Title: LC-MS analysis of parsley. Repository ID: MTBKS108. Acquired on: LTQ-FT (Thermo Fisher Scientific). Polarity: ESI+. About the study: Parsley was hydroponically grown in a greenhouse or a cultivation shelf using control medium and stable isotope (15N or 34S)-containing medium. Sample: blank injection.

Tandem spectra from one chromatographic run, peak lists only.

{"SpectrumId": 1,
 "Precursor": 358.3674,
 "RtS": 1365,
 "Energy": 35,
 "mass_to_charge": [340.331,317.913,316.743,313.167,312.387,297.357,197.159,106.087],
 "RelativeIntensity": [100,4,7,3,3,4,2,8]}

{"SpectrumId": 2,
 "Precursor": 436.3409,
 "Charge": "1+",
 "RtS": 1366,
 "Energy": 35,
 "mass_to_charge": [418.481,417.754,412.793,394.933,390.931,279.101],
 "RelativeIntensity": [3,5,3,9,100,6]}

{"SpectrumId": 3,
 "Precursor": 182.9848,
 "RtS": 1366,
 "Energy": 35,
 "mass_to_charge": [141.881],
 "RelativeIntensity": [100]}

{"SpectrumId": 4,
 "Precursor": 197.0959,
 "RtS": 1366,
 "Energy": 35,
 "mass_to_charge": [179.076,155.972,141.116,118.998,104.947],
 "RelativeIntensity": [7,3,2,37,100]}

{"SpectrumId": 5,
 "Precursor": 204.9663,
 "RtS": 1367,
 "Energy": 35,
 "mass_to_charge": [194.887,189.982,187.056,184.030,181.934,172.857,170.009,163.978,163.014,160.896,158.827,148.995,147.091,145.133,136.016,134.937,132.913,124.981,123.121,116.857,104.874,87.073],
 "RelativeIntensity": [4,53,100,5,24,3,3,70,33,10,35,57,6,3,4,2,6,2,5,3,2,5]}

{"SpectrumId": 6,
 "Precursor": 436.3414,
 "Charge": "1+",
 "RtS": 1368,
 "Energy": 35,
 "mass_to_charge": [419.294,417.936,412.981,400.253,395.046,391.112,334.054,279.073,260.755,149.057],
 "RelativeIntensity": [4,8,3,3,5,100,4,2,3,2]}

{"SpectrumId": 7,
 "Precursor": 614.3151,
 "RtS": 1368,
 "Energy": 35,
 "mass_to_charge": [610.961,604.766,597.644,596.696,596.030,593.967,588.543,578.815,572.926,569.641,568.249,545.595,523.983,485.830,484.219,270.219,235.804,213.264],
 "RelativeIntensity": [84,37,14,7,27,19,39,12,96,73,33,29,42,81,100,8,32,27]}

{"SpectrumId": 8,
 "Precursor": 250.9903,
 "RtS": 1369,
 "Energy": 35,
 "mass_to_charge": [236.210,234.968,234.086,232.957,228.006,227.116,223.162,210.044,208.908,205.000,195.029,192.065,181.149,180.202,177.222,174.957,174.137,137.067,136.024,122.987,116.854,98.986],
 "RelativeIntensity": [7,15,2,100,5,5,3,30,31,4,2,3,5,6,3,19,4,6,13,3,6,4]}

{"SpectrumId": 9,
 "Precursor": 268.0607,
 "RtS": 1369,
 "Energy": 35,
 "mass_to_charge": [252.295,251.099,250.005,244.793,226.877,212.168],
 "RelativeIntensity": [5,2,24,3,17,100]}

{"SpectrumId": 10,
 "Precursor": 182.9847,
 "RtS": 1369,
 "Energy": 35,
 "mass_to_charge": [164.951,141.884],
 "RelativeIntensity": [3,100]}

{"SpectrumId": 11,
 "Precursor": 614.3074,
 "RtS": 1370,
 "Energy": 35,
 "mass_to_charge": [596.854,595.758,591.641,586.656,585.851,576.843,570.520,568.129,561.084,546.940,485.234,476.785,470.074,462.479,282.030,275.326],
 "RelativeIntensity": [19,24,72,28,18,100,42,93,82,36,31,57,17,19,34,38]}

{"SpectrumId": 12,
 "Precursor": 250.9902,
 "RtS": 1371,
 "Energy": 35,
 "mass_to_charge": [243.110,235.054,232.969,228.029,227.202,223.035,215.047,209.943,209.017,207.144,204.875,189.164,180.159,175.008,174.176,173.190,137.048,136.042,128.050,125.011,117.072],
 "RelativeIntensity": [2,11,100,7,5,5,2,36,37,4,5,2,12,11,3,4,3,10,2,3,6]}

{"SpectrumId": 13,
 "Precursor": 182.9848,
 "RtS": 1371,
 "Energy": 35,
 "mass_to_charge": [164.996,141.875],
 "RelativeIntensity": [3,100]}

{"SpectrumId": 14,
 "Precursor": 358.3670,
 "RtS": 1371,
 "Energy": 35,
 "mass_to_charge": [341.358,340.376,330.727,316.956,315.097,314.383],
 "RelativeIntensity": [13,100,5,6,2,2]}

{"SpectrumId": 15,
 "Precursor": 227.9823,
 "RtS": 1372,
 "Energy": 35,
 "mass_to_charge": [211.828,209.930,187.013],
 "RelativeIntensity": [3,15,100]}

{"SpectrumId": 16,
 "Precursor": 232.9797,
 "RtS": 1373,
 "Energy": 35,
 "mass_to_charge": [217.927,209.869,194.970,191.842,176.915],
 "RelativeIntensity": [14,19,4,100,3]}

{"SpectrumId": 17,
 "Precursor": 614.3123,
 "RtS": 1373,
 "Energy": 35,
 "mass_to_charge": [604.754,601.851,596.850,595.983,583.515,579.058,571.549,569.627,567.773,530.000,526.534,468.362,461.921,426.323,283.924,245.979],
 "RelativeIntensity": [20,78,54,100,14,61,45,38,26,36,29,11,45,24,11,15]}

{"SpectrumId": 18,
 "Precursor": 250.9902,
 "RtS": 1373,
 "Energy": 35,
 "mass_to_charge": [235.982,235.018,233.813,232.901,227.822,226.939,211.840,209.942,208.934,204.949,193.068,190.937,180.029,175.032,173.188,153.148,151.163,148.991,137.125,136.155,117.130,108.927],
 "RelativeIntensity": [7,23,6,100,10,11,2,44,41,7,2,2,7,17,3,3,2,3,6,11,6,2]}

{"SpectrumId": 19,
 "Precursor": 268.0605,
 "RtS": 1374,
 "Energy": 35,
 "mass_to_charge": [252.968,252.055,249.977,244.959,240.192,227.001,225.210,224.228,212.146,195.971,184.006,137.151,125.155],
 "RelativeIntensity": [3,10,39,8,2,23,3,2,100,2,3,2,2]}

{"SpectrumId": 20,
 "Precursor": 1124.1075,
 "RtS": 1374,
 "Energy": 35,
 "mass_to_charge": [1034.404,992.087,991.333,893.329,891.484,667.338],
 "RelativeIntensity": [24,90,35,100,24,34]}

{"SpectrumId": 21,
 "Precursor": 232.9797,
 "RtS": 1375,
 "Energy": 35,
 "mass_to_charge": [217.925,209.865,194.881,191.829,176.957],
 "RelativeIntensity": [16,20,3,100,4]}

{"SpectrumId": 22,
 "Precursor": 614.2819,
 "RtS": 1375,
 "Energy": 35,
 "mass_to_charge": [605.054,596.722,595.992,589.463,585.586,578.626,576.130,572.932,569.060,567.607,556.127,515.792,510.278,466.399,419.332,307.367],
 "RelativeIntensity": [69,75,13,38,24,26,20,100,58,97,35,55,16,45,28,37]}

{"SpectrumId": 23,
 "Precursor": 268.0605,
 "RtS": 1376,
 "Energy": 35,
 "mass_to_charge": [253.140,252.234,249.929,244.828,240.258,226.932,224.089,212.148,209.174,184.129,108.946],
 "RelativeIntensity": [2,8,31,4,5,12,3,100,2,2,4]}

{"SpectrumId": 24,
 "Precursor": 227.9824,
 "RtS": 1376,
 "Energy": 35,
 "mass_to_charge": [212.137,210.827,209.900,186.933,184.093,169.993,109.015,73.942],
 "RelativeIntensity": [2,3,22,100,2,2,3,2]}

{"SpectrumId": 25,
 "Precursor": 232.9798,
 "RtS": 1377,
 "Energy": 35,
 "mass_to_charge": [218.022,209.867,194.930,191.815,176.968],
 "RelativeIntensity": [14,18,3,100,3]}

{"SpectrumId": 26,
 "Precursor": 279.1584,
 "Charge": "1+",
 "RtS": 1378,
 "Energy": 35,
 "mass_to_charge": [261.184,237.882,237.200,204.855,166.979,149.024],
 "RelativeIntensity": [6,14,2,100,7,28]}

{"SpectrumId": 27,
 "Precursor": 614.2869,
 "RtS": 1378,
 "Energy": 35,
 "mass_to_charge": [599.831,597.955,596.503,595.558,590.511,589.755,577.675,573.883,572.576,567.784,560.575,530.687,511.469,502.074,471.456,325.163,293.139,193.079],
 "RelativeIntensity": [82,20,47,100,16,13,13,32,13,20,38,22,6,13,26,9,13,9]}

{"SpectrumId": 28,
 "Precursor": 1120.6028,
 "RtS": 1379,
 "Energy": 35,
 "mass_to_charge": [990.474,989.869,870.444,777.933],
 "RelativeIntensity": [64,85,100,69]}

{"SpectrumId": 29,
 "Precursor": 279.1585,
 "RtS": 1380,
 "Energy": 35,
 "mass_to_charge": [261.012,237.990,204.846,167.057,149.050],
 "RelativeIntensity": [11,17,100,5,28]}

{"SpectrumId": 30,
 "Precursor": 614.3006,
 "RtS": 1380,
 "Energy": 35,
 "mass_to_charge": [612.185,607.030,598.900,597.472,595.781,595.027,583.805,578.808,577.716,576.675,573.063,570.869,567.717,555.050,552.233,429.140,412.864,395.185,357.791,197.969],
 "RelativeIntensity": [23,19,13,38,21,51,32,14,16,19,12,100,12,16,71,28,12,8,22,9]}
